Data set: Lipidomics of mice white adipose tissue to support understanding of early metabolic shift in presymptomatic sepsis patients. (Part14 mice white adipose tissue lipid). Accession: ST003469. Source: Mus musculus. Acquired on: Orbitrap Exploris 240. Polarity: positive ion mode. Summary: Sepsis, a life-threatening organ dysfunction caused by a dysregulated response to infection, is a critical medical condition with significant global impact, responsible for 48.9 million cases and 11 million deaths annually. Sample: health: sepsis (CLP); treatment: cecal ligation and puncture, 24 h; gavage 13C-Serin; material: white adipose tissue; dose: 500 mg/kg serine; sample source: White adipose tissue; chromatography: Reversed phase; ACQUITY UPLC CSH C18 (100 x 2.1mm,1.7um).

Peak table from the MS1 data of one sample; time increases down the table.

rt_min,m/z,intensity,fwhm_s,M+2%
0.55,221.170,2.2e6,2,-
0.55,241.215,2.0e6,3,-
0.55,265.196,4.8e5,2,-
0.55,529.385,3.5e5,2,-
0.55,385.342,1.9e5,3,-
0.56,302.196,2.1e6,4,-
0.56,256.850,1.9e6,3,-
0.56,521.335,1.7e6,3,-
0.56,362.759,1.0e6,3,-
0.56,219.712,9.3e5,3,-
0.56,441.332,7.4e5,3,-
0.56,469.363,4.0e5,3,-
0.56,456.793,3.0e5,3,-
0.56,445.289,1.9e5,2,-
0.57,239.248,1.0e6,3,-
0.57,346.222,9.3e5,3,-
0.57,564.359,8.5e5,3,-
0.57,608.385,6.7e5,3,-
0.57,652.411,3.8e5,3,-
0.57,293.191,3.2e5,3,-
0.57,288.922,2.9e5,3,-
0.57,740.463,2.5e5,3,-
0.58,283.175,2.0e6,3,-
0.58,388.254,1.5e6,3,-
0.58,476.306,1.3e6,3,-
0.58,467.348,1.2e6,3,-
0.58,432.280,1.2e6,3,-
0.58,344.228,1.0e6,3,-
0.58,520.333,8.9e5,3,-
0.58,327.201,7.8e5,2,-
0.58,371.227,2.3e5,3,-
0.59,239.149,2.0e6,3,-
0.60,347.204,2.5e6,4,-
0.61,325.222,1.6e6,4,-
0.63,227.450,2.0e6,5,-
0.63,217.106,1.6e6,6,-
0.63,358.259,1.3e6,4,-
0.67,367.269,2.5e6,5,-
0.67,384.296,2.3e6,5,-
0.67,292.263,2.3e6,4,-
0.67,445.636,1.4e6,5,-
0.67,357.215,1.4e6,3,-
0.68,442.337,2.4e6,5,-
0.68,724.967,1.1e6,4,-
0.69,344.207,1.7e6,5,-
0.69,304.175,1.1e6,6,-
0.70,498.804,1.2e6,8,-
0.70,996.601,8.5e5,3,-
0.71,613.351,1.1e6,4,-
0.71,439.101,7.7e5,3,-
0.72,268.999,1.9e6,4,-
0.72,308.028,1.2e6,5,-
0.72,627.385,6.3e5,3,-
0.72,310.026,5.6e5,3,-
0.72,332.207,3.9e5,3,-
0.73,421.317,1.3e6,3,-
0.73,297.106,1.1e6,4,-
0.74,477.380,2.2e6,4,-
0.74,463.364,1.1e6,4,-
0.74,441.208,9.3e5,5,-
0.74,486.266,8.6e5,5,-
0.74,502.280,7.2e5,4,-
0.74,640.393,6.2e5,5,-
0.75,473.264,2.1e6,5,-
0.75,514.297,2.1e6,5,-
0.75,279.123,1.6e6,3,-
0.75,219.095,1.5e6,5,-
0.75,680.291,1.3e6,2,-
0.75,277.107,1.2e6,3,-
0.75,735.357,1.0e6,3,-
0.75,910.491,1.0e6,3,-
0.75,640.894,9.8e5,3,-
0.75,500.301,7.5e5,4,-
0.75,227.450,7.3e5,5,-
0.75,472.290,6.9e5,5,-
0.75,255.944,4.5e5,6,-
0.76,325.026,1.4e6,4,-
0.76,225.043,6.6e5,3,-
0.77,208.072,9.9e5,3,-
0.78,540.029,7.4e5,2,-
0.80,274.274,4.1e5,3,-
0.80,725.970,3.0e5,3,-
0.81,578.374,3.9e5,10,-
0.81,810.042,2.0e5,3,-
0.82,429.227,3.9e5,3,-
0.82,282.905,3.2e5,59,-
0.82,343.133,2.4e5,3,-
0.82,418.250,2.1e5,3,-
0.82,487.180,2.1e5,2,-
0.83,317.130,8.3e5,3,-
0.83,355.070,6.2e5,5,-
0.83,471.185,4.4e5,4,-
0.83,362.188,4.4e5,3,-
0.83,209.154,3.1e5,4,-
0.83,376.204,2.7e5,3,-
0.83,356.070,2.5e5,5,-
0.83,544.274,2.0e5,3,-
0.85,578.040,3.8e5,10,-
0.85,253.180,3.7e5,3,-
0.85,472.306,2.8e5,3,-
0.85,866.556,2.4e5,9,-
0.85,288.253,2.2e5,3,-
0.86,329.154,2.7e5,3,-
0.86,209.096,2.0e5,3,-
0.87,288.290,1.5e6,6,-
0.87,452.322,5.3e5,3,-
0.87,307.032,3.1e5,3,-
0.87,533.285,2.3e5,4,-
0.87,792.568,1.9e5,5,-
0.88,470.290,2.0e6,3,-
0.88,567.364,7.8e5,4,-
0.88,414.228,5.0e5,3,-
0.88,371.198,4.8e5,3,-
0.88,748.542,3.3e5,5,-
0.88,304.300,2.9e5,7,-
0.88,339.153,2.8e5,6,20
0.88,444.289,1.9e5,3,-
0.89,506.267,1.8e6,3,33
0.89,433.178,1.4e6,3,30
0.89,297.082,1.3e6,4,-
0.89,225.043,6.3e5,4,-
0.89,224.062,4.9e5,3,-
0.89,337.075,4.6e5,4,-
0.89,225.061,4.1e5,4,-
0.89,450.204,3.1e5,3,28
0.89,251.128,2.7e5,3,-
0.89,298.082,2.6e5,3,-
0.89,458.290,2.5e5,3,-
0.89,353.049,2.2e5,3,-
0.89,299.078,1.9e5,3,-
0.89,530.348,1.9e5,4,-
0.89,300.061,1.8e5,3,-
0.90,266.150,1.5e6,3,-
0.90,210.087,1.3e6,3,-
0.90,263.121,7.8e5,5,-
0.90,704.515,4.8e5,5,-
0.90,478.236,3.0e5,3,-
0.90,430.259,2.3e5,3,-
0.92,616.463,6.4e5,7,-
0.92,660.489,6.0e5,5,8
0.92,313.083,2.8e5,5,-
0.92,265.079,2.0e5,4,-
0.92,255.159,2.0e5,3,-
0.93,381.254,2.2e5,3,-
0.94,572.437,7.4e5,7,6
0.95,528.411,7.8e5,8,-
0.97,484.384,7.5e5,9,6
0.98,302.305,1.1e6,3,-
0.98,806.583,2.2e5,5,-
0.99,762.557,3.9e5,5,8
0.99,503.114,2.7e5,5,-
1.00,372.311,5.7e5,5,-
1.00,718.531,4.8e5,5,11
1.00,425.775,3.1e5,6,-
1.01,442.295,2.3e5,3,-
1.02,674.505,6.5e5,5,9
1.02,850.543,6.5e5,7,14
1.02,311.258,2.4e5,4,-
1.02,279.232,2.3e5,5,-
1.02,299.222,2.3e5,3,-
1.02,285.161,2.0e5,3,-
1.02,344.280,1.9e5,3,-
1.04,630.479,7.2e5,5,7
1.05,568.340,2.1e6,6,9
1.05,355.203,1.1e6,3,-
1.05,526.293,6.5e5,5,-
1.05,277.216,4.7e5,6,-
1.05,428.292,4.2e5,3,-
1.05,781.982,3.0e5,5,-
1.05,356.288,1.9e5,7,-
1.06,398.326,8.8e5,5,-
1.06,586.453,8.2e5,6,-
1.07,542.426,9.8e5,5,-
1.07,440.358,9.6e5,4,-
1.07,228.269,2.3e5,4,-
1.08,224.063,2.5e6,4,4
1.08,225.061,2.1e6,3,-
1.08,355.070,1.8e6,3,17
1.08,248.059,8.6e5,4,-
1.08,227.022,7.5e5,4,-
1.08,282.050,6.7e5,3,-
1.08,494.324,4.5e5,4,-
1.08,406.138,4.4e5,3,-
1.08,226.042,4.3e5,3,-
1.08,341.109,3.5e5,3,-
1.08,283.047,3.4e5,4,-
1.08,420.154,3.0e5,4,-
1.08,322.078,2.6e5,3,-
1.08,250.038,2.3e5,4,-
1.08,227.040,2.2e5,4,-
1.08,549.045,2.0e5,4,-
1.08,229.001,2.0e5,4,-
1.08,295.227,1.9e5,5,-
1.09,396.332,1.0e6,4,-
1.09,498.400,9.1e5,5,-
1.09,448.185,4.6e5,4,-
1.09,207.032,3.9e5,3,-
1.09,554.288,3.6e5,3,-
1.09,379.305,3.1e5,4,-
1.09,572.335,2.7e5,3,-
